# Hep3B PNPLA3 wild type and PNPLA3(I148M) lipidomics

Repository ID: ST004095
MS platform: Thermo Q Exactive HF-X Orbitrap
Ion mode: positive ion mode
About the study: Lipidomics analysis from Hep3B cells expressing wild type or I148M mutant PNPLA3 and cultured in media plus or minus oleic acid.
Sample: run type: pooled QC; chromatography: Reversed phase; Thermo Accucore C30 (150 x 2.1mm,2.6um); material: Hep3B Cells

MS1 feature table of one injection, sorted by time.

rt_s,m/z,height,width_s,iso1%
626,532.4700,1.8e6,7,35
626,817.5534,8.9e5,10,-
626,728.6748,6.1e5,13,-
626,744.6970,5.7e5,11,-
626,854.5666,5.6e5,7,-
627,691.5736,1.4e6,12,31
627,384.3256,9.7e5,16,-
627,716.5673,8.9e5,8,57
627,651.5347,8.6e5,10,57
627,1555.0923,8.2e5,12,-
627,866.5771,7.4e5,6,51
627,735.5355,5.6e5,10,-
628,702.5063,3.5e6,8,-
628,715.5098,2.9e6,9,-
628,884.6069,1.3e6,8,45
628,520.5089,6.1e5,6,-
628,1679.1266,5.8e5,5,-
628,729.6608,4.1e6,14,-
628,862.6248,3.5e6,10,55
628,887.5626,3.3e6,9,48
628,688.6338,1.7e6,17,-
628,928.5910,1.1e6,10,-
628,909.5431,8.5e5,10,76
628,589.5189,7.1e5,8,-
628,339.3129,6.7e5,9,-
628,683.6561,6.0e5,20,-
628,573.4876,5.7e5,5,-
629,750.5646,3.8e6,12,-
629,755.5569,3.2e6,8,-
629,734.5325,9.0e5,11,-
629,214.3971,8.2e5,6,-
629,1556.0952,7.8e5,15,138
629,746.6597,6.8e5,12,-
630,816.5490,1.5e6,11,-
630,1531.0950,1.1e6,9,93
630,735.5712,6.0e5,8,-
630,868.6050,6.0e5,9,-
631,1567.1166,2.0e6,8,83
631,690.5413,1.5e6,18,-
631,740.5585,1.0e6,7,-
631,859.6031,8.1e5,8,-
631,1505.0779,6.4e5,8,-
631,1493.0796,5.8e5,12,103
632,797.5300,7.4e6,10,51
632,603.5339,2.4e6,11,49
632,813.4972,1.1e6,12,-
632,647.6449,8.3e5,11,-
632,1550.0914,6.6e5,7,73
633,741.5239,6.1e6,32,-
633,748.5107,2.5e6,14,-
633,873.5499,2.0e6,5,56
633,751.5685,2.0e6,12,-
633,1500.0994,1.6e6,6,123
633,265.2523,7.8e5,11,-
633,658.5965,7.3e5,27,-
633,611.5023,6.7e5,9,-
633,599.5031,6.1e5,15,-
634,613.5188,5.7e6,6,39
634,1478.1151,5.7e6,6,91
634,890.5749,5.2e6,6,58
634,639.5328,9.7e5,8,-
635,916.5903,1.4e6,9,-
635,1483.1203,9.3e5,8,-
635,703.9316,1.6e6,8,-
635,1490.0966,8.0e5,6,-
636,1459.1209,2.3e6,10,82
636,742.5301,2.2e6,9,44
636,1066.8524,1.1e6,4,-
636,1443.0919,6.9e5,4,-
637,685.5669,4.1e6,10,-
637,1428.1237,3.1e6,6,110
637,1467.0992,1.9e6,6,-
637,722.5465,1.6e6,7,-
637,1456.0936,1.5e6,9,-
637,1484.1203,1.1e6,6,112
637,704.2348,1.0e6,11,-
637,728.5676,1.0e6,11,-
638,810.5281,7.7e6,9,47
638,723.0484,2.4e6,4,-
638,1433.1052,1.6e6,8,81
638,1076.8416,1.3e6,8,156
638,1486.1404,1.1e6,7,-
638,1455.0884,9.6e5,5,-
638,391.7774,9.0e5,13,-
638,570.5230,8.2e5,7,-
638,700.1363,7.8e5,4,-
639,1445.1267,5.2e6,6,73
640,687.6317,3.2e6,13,-
640,686.5703,2.0e6,7,-
640,1468.1049,1.1e6,6,85
640,793.5418,8.2e5,10,-
640,711.0896,7.1e5,4,-
641,742.5615,7.9e6,6,40
641,812.5427,7.6e6,7,47
641,536.5037,7.3e6,5,44
641,698.1505,7.1e6,8,-
641,703.5169,7.0e6,11,-
641,709.0615,6.8e6,9,-
641,376.3952,4.3e6,4,-
641,714.5050,3.7e6,6,-
641,699.1417,3.0e6,8,-
641,569.5417,3.0e6,6,-
641,710.0763,2.8e6,9,-
641,703.4597,2.2e6,12,-
641,563.5035,1.8e6,10,-
641,703.7283,1.7e6,8,-
641,709.5832,1.3e6,17,-
641,227.0701,1.3e6,243,-
641,365.3045,1.2e6,13,-
641,1531.1180,1.0e6,6,117
641,384.3255,7.9e5,5,-
642,661.5282,3.3e6,6,47
642,702.6523,3.1e6,13,-
642,749.5161,1.3e6,16,-
642,723.5488,1.0e6,9,-
642,766.5693,9.8e5,15,-
643,1509.1363,7.7e6,6,87
643,667.6139,5.1e6,12,53
643,729.6608,2.5e6,7,60
643,745.6548,2.2e6,5,-
643,850.6045,2.1e6,4,-
643,678.5074,1.3e6,11,-
643,558.4849,1.3e6,5,-
643,1576.1327,1.0e6,3,-
643,657.5919,9.4e5,6,-
644,844.5253,5.4e6,5,33
644,776.5814,3.1e6,10,53
644,1562.1146,2.8e6,4,74
644,908.6164,2.2e6,8,62
644,814.3198,1.8e6,10,-
644,1588.1294,1.6e6,7,100
644,818.5899,1.3e6,13,-
644,1550.1171,1.2e6,6,98
644,806.1427,9.3e5,4,-
644,716.5541,7.9e5,10,-
644,564.5068,7.8e5,4,-
644,665.6550,5.7e6,8,55
644,1638.1471,3.0e6,6,90
644,201.6384,1.6e6,10,-
645,799.9193,3.7e6,8,-
645,813.3033,3.5e6,8,-
645,1462.0836,1.5e6,9,91
646,1409.1042,3.7e6,9,80
646,800.9080,1.7e6,7,-
646,1451.0873,1.0e6,9,-
647,760.6282,5.1e6,9,47
647,798.5281,2.4e6,8,46
647,201.6437,1.1e6,12,-
648,214.3934,2.8e6,16,-
648,706.4228,2.0e6,6,-
648,713.5471,1.3e6,4,-
648,739.6887,1.0e6,7,-
649,737.6396,6.3e6,10,-
649,744.4955,5.1e6,9,49
649,725.5212,9.8e5,5,-
650,722.5528,3.7e6,6,42
650,712.5449,1.8e6,5,-
650,1444.1783,1.4e6,6,101
651,854.5658,6.8e6,11,59
651,712.0553,5.5e6,5,-
651,701.0827,5.5e6,5,-
651,702.0731,2.6e6,5,-
651,713.0716,2.5e6,5,-
652,858.5987,2.7e6,13,70
652,1489.1010,2.0e6,6,-
652,770.7359,1.4e6,5,-
652,758.3830,1.2e6,5,-
653,786.5016,5.7e6,7,48
653,1570.0835,2.9e6,5,91
653,1596.0998,2.7e6,8,138
653,610.1840,2.2e6,7,-
654,601.5187,2.2e6,3,-
654,878.5735,2.0e6,5,-
654,611.1840,1.6e6,4,-
655,520.5083,3.8e6,5,-
655,821.5886,2.0e6,11,-
656,1546.0800,1.6e6,13,-
658,820.5857,3.2e6,17,-
658,1468.1066,2.3e6,12,-
659,664.4910,3.0e6,10,-
659,1465.2100,1.3e6,10,-
659,732.6745,4.1e6,8,-
659,732.1869,3.8e6,6,47
659,812.5190,3.2e6,10,-
659,1476.0891,2.1e6,4,-
660,911.5647,3.6e6,6,-
660,904.5896,3.1e6,10,-
660,770.5070,2.7e6,19,-
660,627.5331,2.4e6,10,-
661,726.7894,7.4e6,15,-
661,738.3857,7.3e6,15,-
661,727.7823,3.4e6,14,-
661,739.3995,3.0e6,10,-
661,744.0414,1.2e6,6,-
662,1572.0987,7.1e6,6,85
662,1548.0989,6.4e6,7,75
662,1643.1087,2.1e6,5,-
662,882.6115,1.9e6,5,-
662,722.5095,1.8e6,8,-
663,732.4323,3.7e6,14,-
663,732.6960,3.3e6,18,-
663,732.9013,2.4e6,10,-
663,678.5437,2.2e6,10,-
663,912.5697,2.0e6,4,-
664,1489.0993,2.5e6,13,-
665,214.3913,4.5e6,10,-
665,776.2057,2.8e6,12,-
665,789.0116,2.8e6,8,-
665,884.6151,3.5e6,10,52
665,732.3885,2.7e6,15,-
665,1501.0981,2.4e6,4,-
666,1488.0967,2.4e6,28,-
666,782.1623,1.3e6,9,-
667,752.5224,5.9e6,7,38
668,577.5192,7.4e6,8,-
668,854.5749,6.0e6,9,41
668,786.5785,5.4e6,8,-
668,735.5248,1.6e6,4,-
669,1590.1482,5.0e6,10,90
669,1513.6052,1.1e6,5,-
670,1422.0519,5.3e6,10,101
670,1449.0719,5.2e6,10,39
671,549.4871,7.7e6,7,48
672,862.5579,3.5e6,7,-
672,736.5111,2.0e6,10,-
672,302.7914,1.7e6,31,-
672,202.1425,1.2e6,8,-
673,1448.0672,4.8e6,11,-
673,1595.1106,3.6e6,9,103
673,1569.0873,2.8e6,3,60
673,830.5672,2.7e6,12,-
673,821.5884,1.1e6,17,-
674,214.3893,3.8e6,12,-
674,1616.1601,2.0e6,6,116
674,1621.1220,1.6e6,6,-
674,792.5870,1.5e6,9,-
674,202.1471,1.0e6,6,-
675,1548.0994,6.2e6,10,97
675,651.5350,4.7e6,10,46
675,1603.0775,4.2e6,10,80
675,1576.0530,4.2e6,6,116
675,1430.0202,1.6e6,8,-
676,842.5688,4.4e6,6,52
676,1568.1563,3.7e6,10,-
676,759.6528,3.0e6,5,-
676,614.4838,1.6e6,10,-
677,575.5027,7.1e6,10,36
677,1456.0370,6.3e6,6,112
677,506.4932,1.9e6,7,-
678,758.4199,1.8e6,4,-
678,524.5032,1.7e6,7,-
678,1593.1639,1.4e6,16,-
679,758.5042,6.6e6,25,-
679,1574.1152,2.8e6,10,100
679,758.6951,2.2e6,3,-
679,1502.0357,2.0e6,4,-
679,1602.0752,1.3e6,10,-
679,837.6100,1.0e6,7,-
681,1627.0791,3.9e6,5,117
681,551.5031,3.5e6,8,54
681,788.5167,2.4e6,3,-
681,1529.0610,2.3e6,15,65
681,758.1775,1.8e6,17,-
682,1645.1263,5.6e6,9,128
682,214.3930,3.5e6,24,-
682,909.5459,3.3e6,8,66
682,1649.0869,1.7e6,6,-
683,1791.1490,4.9e6,5,86
683,341.3047,1.7e6,5,-
683,726.7932,1.1e6,18,-
684,1619.1098,2.0e6,6,82
685,758.6331,5.9e6,24,46
685,758.6728,3.1e6,18,-
685,1515.0626,3.0e6,8,-
685,778.5376,2.7e6,15,-
685,339.2892,1.7e6,9,-
685,768.5018,1.5e6,5,-
686,764.7116,3.8e6,20,-
686,772.7775,2.4e6,10,-
686,760.3730,2.2e6,8,-
686,850.5590,2.1e6,12,-
686,1671.1411,1.5e6,8,114
686,1550.1149,7.1e6,11,95
686,752.4998,4.1e6,20,-
686,758.6956,1.9e6,7,-
686,1680.1165,1.2e6,6,-
687,1507.0903,2.8e6,6,-
687,1558.0855,2.7e6,6,72
687,214.3886,2.2e6,18,-
687,302.7907,1.2e6,10,-
688,930.6052,6.7e6,6,57
688,750.5347,3.5e6,9,-
688,758.9379,1.2e6,11,-
689,653.5494,5.5e6,6,39
689,665.4597,2.7e6,12,-
689,753.4913,1.8e6,19,-
689,765.7279,1.8e6,18,-
690,1569.1675,2.8e6,12,-
690,1508.0804,2.2e6,15,89
690,771.5138,2.0e6,8,-
690,1448.0619,1.6e6,4,74
690,913.5795,1.5e6,12,-
690,739.5060,1.1e6,9,-
690,810.5262,1.0e6,11,-
690,736.5846,9.7e5,5,-
690,1521.0882,8.6e5,6,-
691,1474.0826,3.6e6,15,118
691,1576.1263,1.8e6,11,70
691,779.1912,1.5e6,14,-
691,1546.0956,1.3e6,9,93
691,656.5235,1.3e6,16,-
691,792.0624,1.2e6,11,-
691,1422.0192,9.5e5,5,-
692,781.5550,7.5e6,22,-
692,723.5103,4.3e6,9,59
692,736.5080,1.3e6,8,-
692,665.5975,1.0e6,12,-
692,1535.1018,9.7e5,9,-
693,738.5047,2.7e6,7,-
693,1432.0356,1.5e6,5,100
693,780.5905,9.9e5,6,-
693,784.9792,7.8e5,7,-
694,784.4997,3.4e6,16,-
694,1458.0513,2.4e6,9,69
694,796.5240,1.5e6,22,-
694,758.4647,1.4e6,8,-
694,1570.1728,1.2e6,6,-
694,828.6226,1.2e6,15,-
694,282.2788,1.0e6,12,-
694,1501.1016,4.4e6,13,52
694,791.0472,2.6e6,13,-
694,880.5892,2.2e6,6,62
694,776.5485,2.1e6,17,-
694,797.5289,1.9e6,11,-
694,731.6038,1.2e6,12,-
694,863.5611,1.1e6,8,-
694,556.4417,1.0e6,17,-
694,784.1787,8.3e5,10,-
694,707.4909,6.1e5,4,-
695,835.5297,1.9e6,8,-
695,1596.1192,1.4e6,12,-
695,1579.0761,1.2e6,6,-
696,790.5780,2.1e6,11,-
696,758.1872,1.1e6,9,94
696,1522.0818,8.4e5,10,93
696,615.4861,5.9e5,14,-
697,1527.1207,3.5e6,10,42
697,1624.0764,1.6e6,5,122
697,564.5340,1.4e6,11,-
697,1505.0577,1.2e6,11,-
697,1587.0856,1.0e6,7,-
698,764.5234,5.2e6,12,49
698,1554.0715,4.7e6,7,88
698,1484.0675,4.1e6,6,100
698,834.5284,2.9e6,11,-
698,817.5925,1.6e6,10,-
698,736.6575,1.2e6,9,-
698,1578.0749,1.1e6,10,-
698,748.4908,1.1e6,9,-
698,1597.1231,1.0e6,14,-
698,1531.0700,9.7e5,8,102
699,846.5996,3.2e6,12,47
699,1581.0893,1.5e6,5,-
699,864.5708,1.1e6,13,-
699,668.6169,8.0e5,6,-
699,1507.0769,7.9e5,6,-
699,1559.1165,7.7e5,8,-
700,1651.0987,1.0e6,4,-
700,684.6105,5.6e5,7,-
701,728.5223,3.1e6,8,41
701,816.5910,2.2e6,13,-
701,653.5496,2.2e6,10,63
701,751.5348,1.0e6,8,-
701,571.4613,6.8e5,14,-
702,1580.0822,1.7e6,6,-
702,1462.0825,1.0e6,4,72
702,770.5078,9.9e5,14,-
702,1496.1497,2.0e6,4,-
702,512.4152,9.8e5,12,-
702,666.6585,8.0e5,15,-
703,774.5427,7.9e6,9,51
703,1479.1161,1.1e6,20,-
703,702.5356,1.0e6,26,-
703,794.5632,7.1e5,3,-
704,1511.1759,3.7e6,9,80
704,816.5746,3.4e6,4,50
704,690.5421,2.4e6,12,40
704,615.5339,1.7e6,8,-
704,1485.1599,1.6e6,9,-
704,1565.1412,1.1e6,8,-
705,804.5526,5.9e6,8,57
705,753.5488,4.1e6,11,-
705,791.5716,2.3e6,12,-
705,1504.1315,2.2e6,17,79
705,777.6016,2.0e6,17,-
705,1473.1588,1.9e6,8,86
706,861.6190,1.5e6,25,-
706,881.5949,9.9e5,9,-
706,764.6006,9.4e5,5,-
706,719.5360,5.9e5,6,-
